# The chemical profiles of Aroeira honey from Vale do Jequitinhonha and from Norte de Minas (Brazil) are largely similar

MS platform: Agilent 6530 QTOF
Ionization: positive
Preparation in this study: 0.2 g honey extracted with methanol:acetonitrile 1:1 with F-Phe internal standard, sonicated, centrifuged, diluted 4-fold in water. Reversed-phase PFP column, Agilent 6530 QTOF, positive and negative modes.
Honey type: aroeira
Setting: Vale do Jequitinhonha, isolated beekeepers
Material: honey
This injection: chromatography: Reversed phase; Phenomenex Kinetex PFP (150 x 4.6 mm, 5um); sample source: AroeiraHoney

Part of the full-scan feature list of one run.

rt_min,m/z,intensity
9.60,116.050,1.5e3
9.60,162.112,1.2e3
9.60,141.002,1.1e3
9.60,335.094,1.1e3
9.60,310.129,1.0e3
9.60,136.045,8.7e2
9.61,273.127,1.2e3
9.61,335.102,1.2e3
9.61,162.055,1.2e3
9.61,331.128,1.1e3
9.61,167.035,9.7e2
9.61,170.997,9.5e2
9.61,124.990,8.8e2
9.62,394.141,2.0e3
9.62,161.065,1.7e3
9.62,477.823,1.0e3
9.62,216.982,8.6e2
9.63,361.129,1.2e3
9.63,118.065,1.1e3
9.63,138.067,9.9e2
9.63,209.078,9.2e2
9.64,260.091,2.5e3
9.64,173.107,1.9e3
9.64,109.075,1.3e3
9.64,360.137,1.2e3
9.64,273.184,1.1e3
9.64,230.011,8.9e2
9.64,122.053,8.6e2
9.64,319.174,2.5e3
9.64,153.138,1.1e3
9.64,267.066,1.0e3
9.64,427.184,9.3e2
9.65,152.983,1.2e3
9.65,350.110,1.0e3
9.65,158.153,9.7e2
9.66,123.081,2.3e3
9.66,284.112,1.6e3
9.66,214.181,1.0e3
9.66,259.111,9.7e2
9.66,128.050,9.4e2
9.67,120.081,3.1e3
9.67,273.098,1.4e3
9.68,166.086,1.7e3
9.68,261.126,1.6e3
9.68,122.068,1.4e3
9.68,158.097,1.4e3
9.68,132.102,1.3e3
9.68,111.044,1.1e3
9.68,201.122,9.9e2
9.68,336.105,9.1e2
9.69,276.182,1.5e3
9.69,267.114,1.3e3
9.69,290.165,1.2e3
9.69,243.942,9.6e2
9.69,363.114,8.6e2
9.69,334.222,3.0e3
9.69,399.124,1.5e3
9.69,382.150,1.5e3
9.69,188.069,8.8e2
9.69,353.109,8.7e2
9.70,181.077,2.8e3
9.70,149.059,1.9e3
9.70,263.117,1.3e3
9.70,414.268,1.0e3
9.71,171.093,2.5e3
9.71,333.148,2.0e3
9.71,195.066,1.5e3
9.71,200.088,1.5e3
9.71,140.956,9.7e2
9.72,121.029,2.4e3
9.72,188.071,1.2e3
9.72,350.256,1.0e3
9.73,441.798,1.2e3
9.74,137.964,1.1e3
9.74,313.172,1.1e3
9.74,245.079,9.9e2
9.75,303.143,1.7e3
9.75,315.154,1.3e3
9.75,160.075,1.3e3
9.75,367.069,1.3e3
9.75,273.096,1.2e3
9.75,132.082,9.6e2
9.75,345.150,1.3e3
9.75,365.106,8.9e2
9.75,473.831,8.7e2
9.76,209.115,1.9e3
9.76,215.130,1.5e3
9.77,120.906,8.8e2
9.78,513.159,3.4e3
9.78,363.198,1.1e3
9.78,135.078,9.4e2
9.79,349.177,1.0e3
9.80,171.055,1.8e3
9.80,253.106,1.6e3
9.80,212.119,1.2e3
9.80,265.026,9.8e2
9.80,432.280,1.7e3
9.80,331.128,1.3e3
9.80,160.077,1.1e3
9.81,309.162,1.9e3
9.81,234.148,1.3e3
9.81,123.081,1.2e3
9.81,153.136,1.1e3
9.81,138.100,9.2e2
9.81,372.166,9.2e2
9.81,122.970,8.8e2
9.82,415.255,1.9e3
9.82,225.102,1.1e3
9.82,311.115,1.1e3
9.83,243.114,3.2e3
9.83,195.092,1.5e3
9.83,279.160,1.2e3
9.83,122.129,8.7e2
9.83,111.011,8.6e2
9.84,267.062,1.7e3
9.84,315.157,1.7e3
9.84,261.130,1.5e3
9.84,213.100,1.0e3
9.84,114.063,9.4e2
9.84,102.945,9.4e2
9.84,310.162,8.8e2
9.85,324.135,2.5e3
9.85,161.060,1.7e3
9.85,309.159,1.5e3
9.85,388.129,9.1e2
9.86,393.297,1.2e3
9.87,150.127,9.0e2
9.88,353.118,1.3e3
9.88,223.064,9.3e2
9.88,250.085,8.8e2
9.89,201.122,1.3e3
9.90,513.159,1.9e3
9.90,451.215,1.7e3
9.90,124.041,1.2e3
9.90,170.995,9.3e2
9.91,361.116,1.3e3
9.91,223.094,9.5e2
9.91,152.982,8.9e2
9.91,149.058,1.6e3
9.91,273.096,1.3e3
9.92,153.055,9.8e2
9.92,363.112,9.4e2
9.93,183.100,2.1e3
9.93,307.114,1.2e3
9.93,355.196,1.2e3
9.93,125.097,1.1e3
9.94,158.097,1.4e3
9.94,352.111,1.0e3
9.94,372.223,1.0e3
9.94,305.160,9.9e2
9.94,165.091,9.7e2
9.95,304.176,3.3e3
9.95,149.096,2.7e3
9.95,131.086,2.1e3
9.95,142.122,2.0e3
9.95,191.106,1.7e3
9.95,297.096,1.4e3
9.95,172.040,1.2e3
9.95,141.959,1.2e3
9.95,116.932,1.2e3
9.95,251.091,1.1e3
9.95,135.117,1.0e3
9.95,477.823,9.1e2
9.95,144.104,9.0e2
9.96,135.044,3.1e3
9.96,262.110,1.1e3
9.96,201.125,1.0e3
9.96,145.101,9.9e2
9.96,167.108,9.9e2
9.96,284.111,1.9e3
9.96,360.108,1.6e3
9.96,352.213,1.5e3
9.96,116.107,1.4e3
9.96,289.121,1.2e3
9.96,170.117,1.2e3
9.96,152.903,1.1e3
9.97,120.908,9.7e2
9.97,167.036,9.7e2
9.97,114.066,8.9e2
9.98,308.112,1.1e3
9.99,112.956,2.1e3
9.99,137.059,1.1e3
9.99,289.126,1.1e3
9.99,116.071,8.9e2
9.99,152.980,8.6e2
10.00,221.119,9.8e2
10.00,160.076,9.7e2
10.01,194.116,1.5e3
10.01,145.177,1.1e3
10.01,217.103,9.8e2
10.01,255.113,8.8e2
10.02,324.126,2.0e3
10.02,161.060,1.5e3
10.02,391.157,1.4e3
10.02,137.964,1.4e3
10.02,207.033,1.2e3
10.02,111.091,1.2e3
10.02,227.143,9.3e2
10.02,109.102,3.4e3
10.02,226.144,1.3e3
